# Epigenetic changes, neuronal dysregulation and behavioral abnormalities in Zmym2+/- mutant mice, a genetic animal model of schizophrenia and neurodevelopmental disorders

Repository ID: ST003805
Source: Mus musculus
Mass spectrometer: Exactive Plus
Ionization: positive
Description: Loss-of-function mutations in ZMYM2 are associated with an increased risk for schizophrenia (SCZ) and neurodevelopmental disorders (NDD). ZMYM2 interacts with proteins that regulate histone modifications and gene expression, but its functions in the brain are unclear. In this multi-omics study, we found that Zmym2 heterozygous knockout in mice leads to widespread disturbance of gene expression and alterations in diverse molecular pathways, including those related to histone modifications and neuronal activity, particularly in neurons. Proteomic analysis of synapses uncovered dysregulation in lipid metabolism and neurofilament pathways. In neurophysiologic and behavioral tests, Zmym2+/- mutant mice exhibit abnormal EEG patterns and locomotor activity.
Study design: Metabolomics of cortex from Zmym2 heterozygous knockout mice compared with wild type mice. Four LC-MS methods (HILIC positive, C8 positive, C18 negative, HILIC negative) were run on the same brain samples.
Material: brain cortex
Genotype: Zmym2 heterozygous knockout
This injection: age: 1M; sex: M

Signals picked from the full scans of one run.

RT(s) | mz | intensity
521 | 602.490 | 5.5e5
521 | 317.324 | 3.5e5
521 | 762.582 | 2.2e5
521 | 844.530 | 2.0e5
521 | 896.536 | 1.8e5
521 | 371.327 | 1.3e5
521 | 772.594 | 2.8e5
521 | 913.528 | 2.3e5
521 | 369.352 | 1.6e5
521 | 458.348 | 1.3e5
522 | 622.588 | 3.6e5
522 | 770.562 | 3.4e5
522 | 860.541 | 1.7e5
522 | 497.456 | 1.3e5
522 | 865.528 | 2.7e5
522 | 433.331 | 1.3e5
522 | 434.275 | 1.2e5
522 | 818.061 | 2.1e5
522 | 255.232 | 1.3e5
522 | 830.060 | 3.8e5
522 | 853.528 | 3.2e5
522 | 777.548 | 2.5e5
522 | 381.298 | 1.5e5
522 | 282.279 | 1.2e5
522 | 368.425 | 1.2e5
523 | 771.515 | 7.1e5
523 | 814.526 | 4.9e5
523 | 559.517 | 2.4e5
523 | 774.608 | 2.1e5
523 | 595.588 | 1.5e5
523 | 808.486 | 1.3e5
523 | 269.248 | 1.0e5
523 | 818.567 | 3.5e5
523 | 939.545 | 6.9e5
523 | 568.578 | 2.8e5
523 | 871.545 | 2.6e5
523 | 828.490 | 2.3e5
523 | 358.368 | 1.9e5
523 | 449.154 | 1.9e5
523 | 778.551 | 1.9e5
